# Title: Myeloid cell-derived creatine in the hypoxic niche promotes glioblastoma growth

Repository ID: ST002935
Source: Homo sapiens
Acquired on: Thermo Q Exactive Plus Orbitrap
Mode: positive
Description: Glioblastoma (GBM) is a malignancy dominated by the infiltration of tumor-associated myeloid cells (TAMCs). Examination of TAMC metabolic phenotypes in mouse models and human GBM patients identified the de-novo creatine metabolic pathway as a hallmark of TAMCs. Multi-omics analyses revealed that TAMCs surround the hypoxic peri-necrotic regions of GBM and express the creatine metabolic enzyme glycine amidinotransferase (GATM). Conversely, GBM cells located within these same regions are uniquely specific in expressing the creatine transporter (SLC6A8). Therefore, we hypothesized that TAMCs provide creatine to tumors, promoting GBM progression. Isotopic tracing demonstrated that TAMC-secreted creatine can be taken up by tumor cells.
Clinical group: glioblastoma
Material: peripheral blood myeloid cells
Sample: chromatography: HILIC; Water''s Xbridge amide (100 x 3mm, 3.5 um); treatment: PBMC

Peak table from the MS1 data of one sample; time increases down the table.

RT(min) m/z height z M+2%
11.86 447.3467 2.2e4 - -
11.86 279.0932 1.8e4 - -
11.89 112.8957 6.3e4 - -
11.89 247.2402 4.6e4 - -
11.89 94.9296 4.1e4 - -
11.89 216.1707 3.2e4 - -
11.92 434.3124 3.0e5 1 -
11.92 153.0901 1.7e5 - -
11.92 155.0871 5.4e4 - -
11.92 214.8362 2.1e4 - -
11.92 564.3583 1.7e4 - -
11.92 215.2565 1.6e4 - -
11.92 168.1131 1.5e4 - -
11.96 129.1022 3.1e5 1 -
11.96 164.9205 6.2e4 - -
11.96 180.8944 5.2e4 - -
11.96 257.9328 3.5e4 - -
11.96 287.2521 2.6e4 - -
11.96 520.3326 2.6e4 - -
11.96 371.0360 2.5e4 - -
11.99 164.9300 1.3e5 - -
11.99 183.9652 1.2e5 - -
11.99 180.9039 1.2e5 - -
11.99 158.9125 8.5e4 - -
11.99 142.9386 7.8e4 - -
11.99 278.8715 7.0e4 - -
11.99 615.1532 6.9e4 - -
11.99 398.8400 5.7e4 - -
11.99 196.8778 4.4e4 - -
11.99 302.2437 3.4e4 - -
11.99 199.9392 3.2e4 - -
11.99 205.9567 2.8e4 - -
11.99 224.9916 2.3e4 - -
11.99 240.1442 1.8e4 - -
11.99 187.1077 1.7e4 - -
11.99 182.0925 1.4e4 - -
12.02 183.9746 3.6e5 - -
12.02 262.9070 2.1e5 - -
12.02 278.8809 1.7e5 - -
12.02 360.8838 1.1e5 - -
12.02 474.9705 1.0e5 - -
12.02 476.9674 5.6e4 - -
12.02 225.0011 3.7e4 - -
12.02 160.9201 2.9e4 - -
12.02 347.3347 2.6e4 - -
12.02 263.2047 2.6e4 - -
12.02 80.0369 2.3e4 - -
12.02 490.9439 1.9e4 - -
12.06 158.9219 4.3e5 - -
12.06 240.9249 3.8e5 - -
12.06 452.9882 3.5e5 1 57
12.06 256.8989 2.5e5 - -
12.06 302.9460 1.9e5 - -
12.06 338.9016 1.6e5 - -
12.06 456.9841 1.3e5 - -
12.06 550.9656 1.2e5 - -
12.06 354.8756 1.0e5 - -
12.06 458.8618 9.1e4 - -
12.06 436.8789 9.0e4 - -
12.06 474.8354 8.5e4 - -
12.06 199.9486 7.7e4 - -
12.06 534.8556 6.7e4 - -
12.06 144.9821 5.0e4 - -
12.06 281.9517 4.5e4 - -
12.06 476.3064 3.7e4 - -
12.06 213.1233 3.2e4 - -
12.06 488.3582 2.7e4 - -
12.06 130.0499 2.4e4 - -
12.06 102.0662 1.8e4 - -
12.09 280.9643 2.2e5 - -
12.09 414.8964 1.0e5 - -
12.09 297.9904 9.5e4 - -
12.09 552.9625 8.3e4 - -
12.09 433.8870 8.1e4 - -
12.09 116.0107 5.9e4 - -
12.09 318.9199 5.4e4 - -
12.09 554.9607 4.9e4 - -
12.09 507.9180 4.4e4 - -
12.09 353.9203 4.3e4 - -
12.09 708.8255 3.8e4 - -
12.09 395.9668 3.7e4 - -
12.09 155.1542 3.6e4 - -
12.12 373.9113 8.5e4 - -
12.12 528.8389 3.9e4 - -
12.15 114.0550 5.2e4 - -
12.15 409.9410 4.4e4 - -
12.15 141.0659 3.6e4 - -
12.15 140.0818 2.8e4 - -
12.19 564.9548 1.7e5 - -
12.19 760.9037 1.1e5 - -
12.19 204.0867 9.9e4 - -
12.19 820.9267 7.8e4 - -
12.19 188.1282 5.9e4 - -
12.19 746.9344 5.4e4 - -
12.19 69.4407 4.8e4 - -
12.19 69.4398 4.8e4 - -
12.19 155.1178 4.6e4 - -
12.19 155.0814 4.2e4 - -
12.19 298.0965 4.1e4 - -
12.19 168.0767 3.8e4 - -
12.19 61.0399 3.3e4 - -
12.22 132.0655 3.7e5 - -
12.22 722.9514 3.0e5 - -
12.22 293.1201 2.0e5 - -
12.22 530.9915 2.0e5 - -
12.22 842.9083 1.9e5 - -
12.22 584.0888 1.6e5 - -
12.22 608.9975 1.5e5 1 72
12.22 662.9295 1.4e5 - -
12.22 296.1053 1.4e5 - -
12.22 247.0925 1.3e5 - -
12.22 760.0602 1.2e5 - -
12.22 293.1247 1.1e5 - -
12.22 218.9842 1.0e5 - -
12.22 293.0711 8.8e4 - -
12.22 430.8612 8.5e4 - -
12.22 102.0549 8.4e4 - -
12.22 728.9550 7.1e4 - -
12.22 432.2375 5.9e4 - -
12.22 185.0921 4.2e4 - -
12.25 533.0033 7.6e4 - -
12.25 766.9133 6.7e4 - -
12.25 467.9807 6.0e4 - -
12.25 858.8779 5.7e4 - -
12.25 782.8859 4.6e4 - -
12.25 419.3155 4.0e4 - -
12.29 302.0637 6.2e4 - -
12.29 357.9333 4.8e4 - -
12.32 447.0674 2.3e5 - -
12.32 706.9736 8.2e4 - -
12.32 242.2842 5.0e4 - -
12.35 263.0279 5.7e4 - -
12.38 435.0261 2.5e5 - -
12.38 570.9614 1.8e5 - -
12.38 165.0509 1.4e5 - -
12.38 472.9855 9.8e4 - -
12.38 278.8809 6.1e4 - -
12.38 260.0110 4.6e4 - -
12.42 337.0492 2.2e5 - -
12.42 293.1118 2.2e5 - -
12.42 172.0968 6.9e4 - -
12.42 126.0549 6.6e4 - -
12.42 228.2322 4.9e4 - -
12.42 87.8509 4.7e4 - -
12.45 433.0146 3.8e5 - -
12.45 743.0809 2.9e5 - -
12.45 73.2733 2.9e5 - -
12.45 646.9569 2.2e5 - -
12.45 331.0240 2.1e5 - -
12.45 375.0888 1.6e5 - -
12.45 328.0816 1.3e5 - -
12.45 316.9608 1.1e5 - -
12.45 549.9840 8.9e4 - -
12.45 77.8003 7.5e4 - -
12.45 82.7599 6.5e4 - -
12.45 334.0822 6.5e4 - -
12.45 273.1211 5.9e4 - -
12.45 172.1332 5.9e4 - -
12.45 143.0816 5.7e4 - -
12.45 183.1128 5.5e4 - -
12.45 107.2541 5.3e4 - -
12.45 182.0319 5.0e4 - -
12.45 389.0982 4.7e4 - -
12.48 349.0553 3.8e5 - -
12.48 228.1958 3.1e5 - -
12.48 376.0641 3.0e5 - -
12.48 394.0529 2.4e5 - -
12.48 408.0921 1.8e5 - -
12.48 683.0617 1.7e5 - -
12.48 131.0815 1.7e5 - -
12.48 279.0056 1.7e5 - -
12.48 781.0384 1.4e5 - -
12.48 879.0149 1.3e5 - -
12.48 665.0743 1.1e5 - -
12.48 348.0712 9.4e4 - -
12.48 140.0018 7.9e4 - -
12.48 293.2340 7.5e4 - -
12.48 91.0583 7.3e4 - -
12.48 292.9183 5.8e4 - -
12.48 375.0079 5.7e4 - -
12.48 244.1909 5.6e4 - -
12.48 122.0713 5.1e4 - -
12.48 166.1074 4.8e4 - -
12.48 158.1732 4.8e4 - -
12.48 123.1204 4.7e4 - -
12.51 174.1125 6.0e4 - -
12.58 430.8613 6.5e4 - -
12.61 157.1699 4.0e5 - -
12.61 450.0187 9.6e4 - -
12.61 310.0087 7.3e4 - -
12.61 414.8967 3.8e4 - -
12.61 358.8759 3.4e4 - -
12.61 400.9226 3.2e4 - -
12.61 148.0605 2.9e4 - -
12.61 186.9954 2.5e4 - -
12.61 156.1132 1.8e4 - -
12.65 302.9461 1.4e5 - -
12.65 280.9642 1.3e5 - -
12.65 338.9016 7.7e4 - -
12.65 438.8422 5.2e4 - -
